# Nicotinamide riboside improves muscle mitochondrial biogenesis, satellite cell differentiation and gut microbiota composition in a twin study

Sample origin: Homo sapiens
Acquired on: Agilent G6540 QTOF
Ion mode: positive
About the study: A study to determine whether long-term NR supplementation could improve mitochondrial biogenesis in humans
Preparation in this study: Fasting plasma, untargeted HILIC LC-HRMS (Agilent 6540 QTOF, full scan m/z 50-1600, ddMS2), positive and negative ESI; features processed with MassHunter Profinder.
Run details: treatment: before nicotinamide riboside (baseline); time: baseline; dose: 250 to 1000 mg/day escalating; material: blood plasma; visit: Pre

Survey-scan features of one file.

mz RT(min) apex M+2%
188.918 8.16 5.2e2 -
412.863 8.16 4.8e2 -
425.367 8.16 4.8e2 -
239.149 8.16 4.7e2 -
489.862 8.16 3.9e2 -
64.016 8.17 1.8e3 -
516.823 8.17 6.8e2 -
364.957 8.17 5.0e2 -
658.509 8.17 4.7e2 -
114.055 8.17 3.9e2 -
165.112 8.18 7.5e2 -
279.159 8.18 4.8e2 -
480.802 8.18 4.0e2 -
282.905 8.19 1.4e3 -
307.912 8.20 9.2e2 -
386.865 8.20 7.5e2 -
708.508 8.20 6.1e2 -
454.847 8.20 4.0e2 -
259.938 8.20 3.9e2 -
235.001 8.21 1.4e3 -
336.323 8.21 6.6e2 -
323.931 8.22 9.6e2 -
350.892 8.22 5.7e2 -
195.186 8.22 4.6e2 -
600.472 8.22 4.1e2 -
199.131 8.23 6.2e2 -
229.199 8.23 5.4e2 -
211.002 8.24 5.0e2 -
169.975 8.24 5.0e2 -
316.321 8.24 4.0e2 -
483.411 8.26 6.7e2 -
111.055 8.26 5.4e2 -
289.291 8.26 4.0e2 -
123.085 8.27 9.9e2 -
288.289 8.28 9.2e2 -
358.367 8.28 5.0e2 -
393.291 8.28 4.1e2 -
168.015 8.28 3.8e2 -
193.974 8.29 7.5e2 -
384.404 8.29 6.6e2 -
177.955 8.29 4.9e2 -
193.144 8.30 5.8e2 -
282.905 8.31 9.3e2 -
227.174 8.31 6.1e2 -
298.877 8.31 5.2e2 -
272.231 8.32 4.4e2 -
235.000 8.33 1.8e3 -
526.431 8.33 1.2e3 -
322.281 8.33 3.9e2 -
261.961 8.34 5.7e2 -
152.947 8.36 1.2e3 -
226.159 8.36 6.5e2 -
266.223 8.36 4.5e2 -
259.938 8.36 3.9e2 -
271.914 8.37 5.5e2 -
386.860 8.37 4.3e2 -
408.368 8.38 1.1e3 -
675.677 8.38 4.7e2 -
600.467 8.38 3.8e2 -
378.980 8.39 1.4e3 -
503.958 8.39 8.3e2 -
658.502 8.40 5.1e2 -
496.422 8.41 8.1e2 -
336.318 8.41 5.5e2 -
707.495 8.41 4.0e2 -
193.141 8.42 7.1e2 -
384.399 8.42 4.4e2 -
166.122 8.42 3.8e2 -
244.190 8.43 6.9e2 -
145.077 8.44 6.8e2 -
380.337 8.44 5.7e2 -
124.040 8.44 5.7e2 -
103.050 8.44 4.8e2 -
151.035 8.44 4.1e2 -
227.170 8.45 5.8e2 -
322.284 8.45 4.6e2 -
157.171 8.46 5.9e2 -
565.564 8.46 4.2e2 -
483.407 8.46 4.2e2 -
377.326 8.47 5.7e2 -
218.983 8.48 1.0e3 -
136.930 8.48 5.8e2 -
199.130 8.49 8.4e2 -
214.252 8.49 4.5e2 -
584.472 8.49 4.2e2 -
512.418 8.51 7.5e2 -
123.088 8.51 4.8e2 -
211.003 8.53 5.5e2 -
340.348 8.53 3.8e2 -
428.337 8.54 7.5e2 -
336.322 8.54 5.6e2 -
137.070 8.54 4.7e2 -
556.441 8.55 5.9e2 -
243.287 8.55 5.8e2 -
244.191 8.56 8.1e2 -
437.344 8.57 6.6e2 -
172.957 8.57 4.7e2 -
103.050 8.59 3.9e2 -
122.054 8.60 1.1e3 -
527.433 8.60 5.1e2 -
